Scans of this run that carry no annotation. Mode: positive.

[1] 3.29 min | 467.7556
Intense (above 30% of base peak): m/z 111.0561 133.0839 177.1074 282.1268 310.2636 318.1660 415.2574 456.7761 457.2674 459.2417

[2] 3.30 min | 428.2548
Intense (above 30% of base peak): m/z 89.0574 133.0850 177.1096 221.1382
Moderate (10-30%): m/z 134.0898 155.0982 199.1250
Faint (below 10%): m/z 178.1147 219.1193 243.1516

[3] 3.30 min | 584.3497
Intense (above 30% of base peak): m/z 133.0837 217.1039 437.2349 481.2559 567.8254 575.8376 576.3361 578.3137 578.8199
Moderate (10-30%): m/z 415.2412

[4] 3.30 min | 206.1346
Intense (above 30% of base peak): m/z 206.1354
Moderate (10-30%): m/z 188.1267
Faint (below 10%): m/z 125.9917 178.1149 189.1244

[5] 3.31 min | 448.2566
Intense (above 30% of base peak): m/z 89.0571 133.0844 177.1112 439.2508 439.7533 440.2434
Moderate (10-30%): m/z 178.1149 232.1292 254.1399 437.2827

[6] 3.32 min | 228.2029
Intense (above 30% of base peak): m/z 156.1325 183.1542 191.1782 228.2018
Moderate (10-30%): m/z 149.0574 191.1063 208.9374 210.1081 211.1479

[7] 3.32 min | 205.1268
Intense (above 30% of base peak): m/z 205.1294
Moderate (10-30%): m/z 178.1138
Faint (below 10%): m/z 103.0669 174.1051 179.1196 186.1129 188.1239

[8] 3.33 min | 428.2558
Intense (above 30% of base peak): m/z 133.0853 177.1094
Moderate (10-30%): m/z 89.0577 103.0741 131.0737 193.0488 237.0749 263.1754 293.1937 426.2415

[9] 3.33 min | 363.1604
Intense (above 30% of base peak): m/z 173.0790 326.2294
Moderate (10-30%): m/z 98.1021 177.1078 185.0766 217.1039 308.2196 318.0871 327.2359 345.1542

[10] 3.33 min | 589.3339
Intense (above 30% of base peak): m/z 89.0577 133.0839 589.3325
Moderate (10-30%): m/z 177.1133 195.1183 219.1151 243.1188 269.1280 371.2301 578.3161

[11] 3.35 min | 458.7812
Intense (above 30% of base peak): m/z 89.0579 133.0841 177.1104 221.1373 457.2263
Moderate (10-30%): m/z 134.0863 243.1479 283.1774 353.2176 450.2721

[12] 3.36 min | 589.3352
Intense (above 30% of base peak): m/z 133.0829 177.1120 239.1464 309.1960 331.1751 503.3057 589.3384
Moderate (10-30%): m/z 184.0980 195.1181 333.2315

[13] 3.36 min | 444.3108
Intense (above 30% of base peak): m/z 133.0831 147.0960 427.2919 444.3129
Moderate (10-30%): m/z 87.0403 191.1240 243.1552 393.2124 428.2832 437.2316

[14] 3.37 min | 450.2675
Intense (above 30% of base peak): m/z 87.0463 89.0575 133.0808 177.1111 193.0421 221.1362 450.2736
Moderate (10-30%): m/z 265.1660 309.1870 341.2303

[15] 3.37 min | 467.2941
Intense (above 30% of base peak): m/z 89.0549 133.0856 177.1100 210.1156 265.1612 459.2879
Moderate (10-30%): m/z 159.0800 188.1112 207.1152 461.2712

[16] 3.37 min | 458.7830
Intense (above 30% of base peak): m/z 89.0568 103.0380 133.0847 155.0957 177.1124
Moderate (10-30%): m/z 102.0674 217.1073 219.1175 221.1351 243.1492

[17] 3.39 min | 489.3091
Intense (above 30% of base peak): m/z 133.0841 177.1085 480.7963
Moderate (10-30%): m/z 89.0575 193.0463 471.3147 472.2871 472.7846 481.2961 483.2766

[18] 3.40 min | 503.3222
Intense (above 30% of base peak): m/z 133.0833 177.1080 201.8920 239.1533 265.1644 315.0446 343.0803 444.2326 485.2884 494.8133

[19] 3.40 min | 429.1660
Intense (above 30% of base peak): m/z 429.1703
Moderate (10-30%): m/z 133.0816 164.9968 189.0346 244.1228 245.1161 250.1756 282.0978 347.2254 391.8376

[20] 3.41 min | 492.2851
Intense (above 30% of base peak): m/z 133.0848 193.0475 475.2147
Moderate (10-30%): m/z 89.0577 177.1098 237.0746 476.2172 483.2784
Faint (below 10%): m/z 135.0968 166.0872

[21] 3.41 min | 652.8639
Intense (above 30% of base peak): m/z 89.0571 133.0835 177.1102 481.2660 641.8882 644.3573 652.8679
Moderate (10-30%): m/z 239.1468 633.8661 644.8644

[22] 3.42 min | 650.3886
Intense (above 30% of base peak): m/z 133.0825 261.1266 437.2269 641.8904 644.3640 644.8577 650.3859
Moderate (10-30%): m/z 237.1987 243.1172 571.9656

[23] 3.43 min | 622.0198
Intense (above 30% of base peak): m/z 622.0280
Moderate (10-30%): m/z 133.0822 250.9138 269.9368 540.0161
Faint (below 10%): m/z 393.9676 455.9846 477.9829 620.0465 620.4344

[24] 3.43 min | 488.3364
Intense (above 30% of base peak): m/z 89.0572 133.0831 147.1024 177.1107 191.1223 235.1147 471.3272 481.2657 486.5912 488.3423

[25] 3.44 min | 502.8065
Intense (above 30% of base peak): m/z 89.0570 133.0838 177.1100
Moderate (10-30%): m/z 87.0424 175.0954 178.1119 221.1332 494.3118 501.2505 502.7997

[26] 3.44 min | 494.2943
Intense (above 30% of base peak): m/z 89.0578 133.0845 177.1088 199.1239 221.1391
Moderate (10-30%): m/z 155.0961 264.1294 265.1602 475.2198 494.2996

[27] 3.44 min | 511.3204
Intense (above 30% of base peak): m/z 133.0845 177.1070 221.1374 232.1280 502.8123 505.2851 511.3185
Moderate (10-30%): m/z 89.0550 503.3069 509.2668

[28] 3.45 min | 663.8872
Intense (above 30% of base peak): m/z 89.0589 133.0838 177.1088 311.0801 312.0862 333.0672 647.4006 655.3683 656.3842 663.8925

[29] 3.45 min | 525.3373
Intense (above 30% of base peak): m/z 89.0606 103.0349 133.0838 523.2886
Moderate (10-30%): m/z 135.0980 175.0907 177.1107 311.0832 388.1818 437.2341

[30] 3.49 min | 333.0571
Intense (above 30% of base peak): m/z 333.0603
Moderate (10-30%): m/z 151.0964
Faint (below 10%): m/z 187.0927 226.1625 233.1524 236.1283 259.1244 286.1754 326.1324 331.2099

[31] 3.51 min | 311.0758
Intense (above 30% of base peak): m/z 311.0798
Moderate (10-30%): m/z 156.0743
Faint (below 10%): m/z 85.0988 148.1199 156.0107 157.0731 196.0924 218.0143 230.0770 245.1020

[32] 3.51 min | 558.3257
Intense (above 30% of base peak): m/z 89.0577 133.0850 177.1115 221.1397 283.1704 546.8425 547.3453 549.3239 549.8251
Moderate (10-30%): m/z 555.3591

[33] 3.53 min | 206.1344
Intense (above 30% of base peak): m/z 206.1361
Moderate (10-30%): m/z 76.0731 188.1256
Faint (below 10%): m/z 103.0747 135.1158 165.0881 170.1199

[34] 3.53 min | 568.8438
Intense (above 30% of base peak): m/z 89.0582 133.0832 177.1108
Moderate (10-30%): m/z 134.0868 221.1354 567.2993 568.8489
Faint (below 10%): m/z 131.0686 243.1499 353.2127

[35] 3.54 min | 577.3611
Intense (above 30% of base peak): m/z 89.0571 133.0834 177.1098 193.0498 563.2725 568.8496 577.3613
Moderate (10-30%): m/z 237.0750 559.3669 569.3455

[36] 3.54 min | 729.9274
Intense (above 30% of base peak): m/z 134.0887 177.1106 229.1126 230.9982 327.1918 468.8584 714.7479 721.4109 721.9168 729.9242

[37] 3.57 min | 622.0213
Intense (above 30% of base peak): m/z 221.1475 225.9272 227.9204 271.9360 331.9466 393.9740 523.2672 540.0322 583.2464 620.4197

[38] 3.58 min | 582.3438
Intense (above 30% of base peak): m/z 89.0584 133.0847 177.1089
Moderate (10-30%): m/z 87.0412 221.1373 582.3445
Faint (below 10%): m/z 243.1462 265.1606 309.1837 560.3047

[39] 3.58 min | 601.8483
Intense (above 30% of base peak): m/z 89.0571 133.0842 177.1123 590.8704 599.3795 599.8804 601.8531
Moderate (10-30%): m/z 221.1416 265.1623 591.3651

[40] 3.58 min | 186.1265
Intense (above 30% of base peak): m/z 145.1031 163.1128 181.1214
Moderate (10-30%): m/z 115.0567 140.0858 167.1068

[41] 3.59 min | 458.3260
Intense (above 30% of base peak): m/z 103.0760 441.3032 449.7039 458.3314
Moderate (10-30%): m/z 133.0819 165.0910 205.1456 249.1751 319.7003 456.3003

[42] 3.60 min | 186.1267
Intense (above 30% of base peak): m/z 145.0999 163.1136 186.1279
Moderate (10-30%): m/z 85.0272 100.0830 121.1000 127.0980 144.0253 164.1175
Faint (below 10%): m/z 139.1036

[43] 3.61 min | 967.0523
Intense (above 30% of base peak): m/z 922.0079 923.0176
Moderate (10-30%): m/z 789.9797
Faint (below 10%): m/z 250.9083 294.1348 712.6619 804.1802 817.6671 941.6748 964.6615

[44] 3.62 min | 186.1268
Intense (above 30% of base peak): m/z 163.1118 186.1284
Moderate (10-30%): m/z 123.0941 127.0941 145.1010 164.1115
Faint (below 10%): m/z 100.0628 103.9443 129.9444 146.1114

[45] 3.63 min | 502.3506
Intense (above 30% of base peak): m/z 89.0572 133.0824 485.3287 486.3362 502.3435
Moderate (10-30%): m/z 145.0912 147.1004 191.1279 205.1430 266.1086

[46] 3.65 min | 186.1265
Intense (above 30% of base peak): m/z 127.0911 146.1041 163.1122 186.1262
Moderate (10-30%): m/z 128.0919 145.0783 145.1012 145.1317 164.1166 169.1236

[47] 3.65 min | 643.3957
Intense (above 30% of base peak): m/z 89.0590 133.0850 177.1118 362.2497 565.3459 635.4134 637.3694 643.4021
Moderate (10-30%): m/z 87.0426 314.2200

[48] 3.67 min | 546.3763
Intense (above 30% of base peak): m/z 529.3568 530.3508 546.3829
Moderate (10-30%): m/z 89.0547 103.0732 133.0839 205.1394 249.1672 307.2044 356.1901

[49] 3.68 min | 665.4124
Intense (above 30% of base peak): m/z 133.0821 177.1102 622.0302
Moderate (10-30%): m/z 110.0676 124.0780 193.0509 479.2417 657.4061 657.9017 663.8375

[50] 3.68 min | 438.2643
Intense (above 30% of base peak): m/z 89.0572 102.0658 133.0911 140.0630 177.1101 243.1522 256.1511 302.1345 366.1268
Moderate (10-30%): m/z 436.2291

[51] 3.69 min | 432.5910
Intense (above 30% of base peak): m/z 89.0612 124.0811 133.0802 177.1106 178.1187 228.1224 349.1804 430.2405
Moderate (10-30%): m/z 397.2039 415.1960

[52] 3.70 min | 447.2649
Intense (above 30% of base peak): m/z 89.0565 133.0837 177.1109 221.1374
Moderate (10-30%): m/z 117.0933 134.0755 155.0958 219.1267 385.1956 429.2337

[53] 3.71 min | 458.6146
Intense (above 30% of base peak): m/z 133.0856 453.2908
Moderate (10-30%): m/z 132.0687 155.0955 175.0973 218.1413 221.1453 231.0783 235.0986 275.0166

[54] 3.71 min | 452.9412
Intense (above 30% of base peak): m/z 133.0836
Moderate (10-30%): m/z 89.0598 117.0908 124.0802 131.0690 133.1043 175.0751 177.1079 208.1233 218.0989

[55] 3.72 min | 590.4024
Intense (above 30% of base peak): m/z 590.4050
Moderate (10-30%): m/z 133.0840 191.1247 573.3767 574.3818
Faint (below 10%): m/z 120.0630 205.1416 221.1285 295.0087 444.2516

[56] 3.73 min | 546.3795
Intense (above 30% of base peak): m/z 103.0355 103.0706 307.2050 529.3609 544.3768 546.3815
Moderate (10-30%): m/z 102.0652 155.0931 449.2345 511.3846

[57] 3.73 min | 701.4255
Intense (above 30% of base peak): m/z 87.0416 89.0567 133.0831 197.1535 221.1344 309.1805 546.0297 692.4116 699.8817 701.4272

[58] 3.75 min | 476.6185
Intense (above 30% of base peak): m/z 133.0831 177.1097
Moderate (10-30%): m/z 89.0574 199.1237 221.1353 265.1680 305.1618
Faint (below 10%): m/z 164.1010 230.1421 388.2144

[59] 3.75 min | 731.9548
Intense (above 30% of base peak): m/z 89.0537 210.1165 235.1434 278.2104 311.2098 460.3488 682.3549 722.9498 723.4380 727.4371

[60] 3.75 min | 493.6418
Intense (above 30% of base peak): m/z 89.0581 133.0850 177.1115 221.1382
Moderate (10-30%): m/z 102.0653 134.0860 144.0710 178.1145 199.1240 265.1592

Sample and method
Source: Homo sapiens
Instrument: maXis
Preparation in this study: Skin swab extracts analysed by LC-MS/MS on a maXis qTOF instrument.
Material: skin swab extract
Data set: skin swabs
